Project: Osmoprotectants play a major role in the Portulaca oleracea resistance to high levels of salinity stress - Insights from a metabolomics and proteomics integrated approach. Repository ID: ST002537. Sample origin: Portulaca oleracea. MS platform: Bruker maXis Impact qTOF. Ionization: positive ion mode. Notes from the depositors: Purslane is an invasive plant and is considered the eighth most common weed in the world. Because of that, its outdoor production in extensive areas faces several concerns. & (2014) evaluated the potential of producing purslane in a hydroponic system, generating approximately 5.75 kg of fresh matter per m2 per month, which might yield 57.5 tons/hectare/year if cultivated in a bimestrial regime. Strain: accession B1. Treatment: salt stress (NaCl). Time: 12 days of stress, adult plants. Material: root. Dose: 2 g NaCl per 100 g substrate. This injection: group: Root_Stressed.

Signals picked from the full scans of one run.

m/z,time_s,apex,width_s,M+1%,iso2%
274.9,51,1.7e4,3,-,-
378.9,51,1.6e4,3,-,-
394.9,51,1.5e4,3,-,-
462.9,51,1.4e4,3,-,-
718.8,51,8.7e3,3,-,-
734.8,51,7.9e3,3,-,-
478.8,51,7.8e3,3,-,-
802.8,51,7.5e3,3,-,-
81.0,51,7.4e3,5,-,-
326.9,51,6.9e3,3,-,-
598.8,51,6.7e3,3,-,-
174.9,51,6.0e3,3,-,-
190.9,51,5.8e3,3,-,-
750.8,51,4.8e3,3,-,-
818.8,51,4.7e3,3,-,-
276.9,51,4.5e3,3,-,-
614.8,51,4.0e3,3,-,-
938.8,51,3.8e3,2,-,-
124.9,51,3.2e3,2,-,-
342.9,51,2.9e3,2,-,-
838.8,51,2.9e3,3,-,-
480.8,51,2.7e3,2,-,-
834.7,51,2.7e3,2,-,-
122.9,51,1.5e4,3,-,-
107.0,51,1.1e4,3,-,-
682.8,51,4.0e3,3,-,-
546.8,51,3.9e3,3,-,-
156.1,53,3.4e3,3,-,-
175.1,54,1.0e4,3,-,-
304.1,54,2.9e3,3,-,-
219.0,54,3.2e3,1,-,-
179.0,54,3.1e3,4,-,-
203.1,55,8.8e3,2,-,-
133.1,55,3.5e3,2,-,-
106.0,55,3.5e3,2,-,-
88.0,56,5.4e3,3,-,-
116.0,56,2.8e3,2,-,-
134.0,56,7.0e3,2,-,-
181.1,56,2.9e3,3,-,-
130.0,56,7.8e4,3,6,-
104.1,56,6.2e4,3,6,-
147.1,56,4.2e4,3,-,-
84.0,56,1.1e4,4,-,-
293.1,56,7.8e3,2,-,-
101.1,56,5.3e3,2,-,-
184.1,56,4.9e3,2,-,-
335.1,57,3.9e3,3,-,-
99.0,57,3.6e4,4,-,-
258.1,59,6.0e4,3,10,-
102.1,60,3.5e3,4,-,-
148.1,60,1.2e4,3,-,-
328.1,61,2.7e3,2,-,-
220.0,61,2.8e3,4,-,-
163.1,61,4.0e3,5,-,-
195.1,62,5.6e3,3,-,-
203.1,62,4.1e3,3,-,-
127.0,62,3.0e3,4,-,-
109.0,62,2.6e3,3,-,-
145.0,63,4.5e3,6,-,-
198.1,63,3.7e3,5,-,-
159.1,65,4.5e3,3,-,-
152.1,67,6.1e3,3,-,-
360.1,67,3.1e3,3,-,-
116.1,68,2.9e5,3,5,-
231.1,68,5.4e3,2,-,-
138.1,69,2.0e4,3,-,-
251.1,70,3.8e3,2,-,-
286.1,70,3.1e3,1,-,-
93.1,70,2.9e3,2,-,-
360.1,72,3.3e4,14,15,5
738.2,72,4.2e3,6,50,-
276.1,72,2.7e3,2,-,-
576.1,72,2.6e3,6,-,-
145.0,72,4.4e4,3,9,-
325.1,72,3.9e4,3,14,4
702.3,72,1.5e4,5,39,-
289.1,72,1.2e4,4,17,-
343.1,72,6.4e3,4,-,-
259.1,72,5.2e3,5,-,-
198.1,72,4.1e3,7,-,-
685.2,72,4.1e3,3,-,-
307.1,72,3.7e3,4,-,-
109.0,72,3.5e3,3,-,-
523.2,72,3.1e3,3,-,-
99.0,72,2.9e3,3,-,-
458.2,72,2.7e3,3,-,-
163.1,73,6.9e4,3,8,-
127.0,73,2.8e4,3,8,-
85.0,73,9.9e3,3,-,-
97.0,73,8.5e3,3,-,-
365.1,73,7.5e3,16,-,-
180.1,73,4.1e3,14,-,-
224.1,74,1.2e4,5,15,-
381.1,76,2.6e3,15,-,-
396.0,76,4.4e3,15,-,-
136.1,82,5.2e3,6,-,-
84.1,89,3.2e3,111,-,-
118.1,94,1.0e4,9,-,-
150.1,118,3.5e3,6,-,-
166.1,121,3.5e3,6,-,-
111.0,153,3.5e3,7,-,-
215.0,154,1.4e4,8,9,-
439.0,154,4.2e3,7,-,-
407.0,154,4.0e3,10,-,-
409.0,154,3.2e3,7,-,-
175.0,155,1.9e4,7,12,-
193.0,155,1.2e4,6,-,-
210.1,155,1.1e4,7,-,-
129.0,155,1.1e4,7,-,-
394.0,155,6.1e3,8,-,-
147.0,155,1.0e4,7,-,-
139.0,155,8.0e3,7,-,-
157.0,155,6.4e3,7,-,-
438.0,156,6.3e3,8,-,-
402.1,156,3.4e3,7,-,-
231.0,157,2.8e3,10,-,-
222.1,165,6.9e3,9,-,-
187.0,167,5.1e3,8,-,-
227.0,167,5.1e3,9,-,-
169.0,168,2.6e3,8,-,-
130.0,171,4.1e3,7,-,-
334.1,180,2.6e3,8,-,-
180.1,190,5.2e3,9,-,-
86.1,201,8.5e3,8,-,-
132.1,202,3.8e3,9,-,-
180.1,209,1.1e4,10,17,-
86.1,217,6.0e3,9,-,-
132.1,218,3.3e3,8,-,-
168.1,219,6.8e3,10,-,-
137.1,220,9.3e3,10,-,-
166.1,235,2.8e3,7,-,-
164.1,236,2.9e3,8,-,-
136.1,238,3.1e3,10,-,-
182.1,240,3.2e3,10,-,-
165.1,240,3.0e3,12,-,-
152.1,262,7.3e3,11,-,-
224.1,286,3.1e4,7,16,-
121.1,287,4.9e3,54,-,-
344.1,299,2.9e3,15,-,-
166.1,311,3.6e3,5,-,-
152.1,314,6.2e3,4,-,-
121.1,314,1.5e4,5,14,-
268.1,319,6.7e3,3,-,-
194.1,321,8.8e3,22,-,-
178.1,326,4.6e3,4,-,-
344.1,328,4.0e3,12,-,-
121.1,344,5.6e3,46,-,-
348.1,354,5.0e3,4,-,-
261.1,355,2.6e3,3,-,-
120.1,356,1.3e4,4,-,-
166.1,356,5.7e3,4,-,-
182.1,358,4.5e3,4,-,-
151.1,359,8.3e3,4,-,-
186.1,364,1.1e4,4,-,-
349.1,365,3.5e3,3,-,-
164.1,365,1.9e5,3,9,1
180.1,365,1.3e4,4,15,-
136.1,365,9.6e3,4,-,-
316.1,378,1.3e4,11,27,-
195.1,381,2.8e3,6,-,-
330.2,389,7.7e3,4,-,-
168.1,389,2.8e3,3,-,-
355.1,392,3.0e3,4,-,-
334.1,392,1.8e4,3,20,-
155.1,392,6.2e3,4,-,-
317.1,392,3.1e3,4,-,-
339.1,393,7.0e3,5,17,-
137.1,393,5.1e3,4,-,-
252.2,395,3.2e3,9,-,-
409.1,401,2.8e3,3,-,-
300.1,402,4.7e4,4,18,-
239.1,409,4.1e3,4,-,-
205.1,416,1.2e4,4,16,-
188.1,416,4.4e4,4,16,-
146.1,416,3.6e3,4,-,-
286.1,422,9.4e4,4,19,3
272.1,424,8.6e3,4,-,-
286.1,424,6.2e3,2,-,-
318.1,425,4.2e3,5,-,-
300.1,427,2.8e3,5,-,-
283.2,431,5.4e3,3,-,-
314.1,435,4.4e3,5,-,-
409.1,446,5.0e3,4,-,-
270.1,446,7.3e3,4,23,-
106.1,453,1.9e4,4,10,-
388.1,453,4.0e3,4,-,-
305.1,453,3.1e3,4,-,-
699.2,453,1.8e4,3,39,18
333.1,453,8.5e3,4,20,-
372.1,453,5.3e3,4,32,-
721.2,453,2.7e3,3,-,-
350.1,454,2.1e5,3,17,5
160.0,454,1.7e4,4,-,-
191.1,454,7.2e3,3,-,-
236.2,454,3.7e3,4,-,-
174.1,454,1.5e4,4,13,-
192.0,454,1.4e4,3,16,-
318.1,457,2.4e4,4,21,-
121.1,460,5.4e3,415,-,-
195.1,468,4.1e3,4,-,-
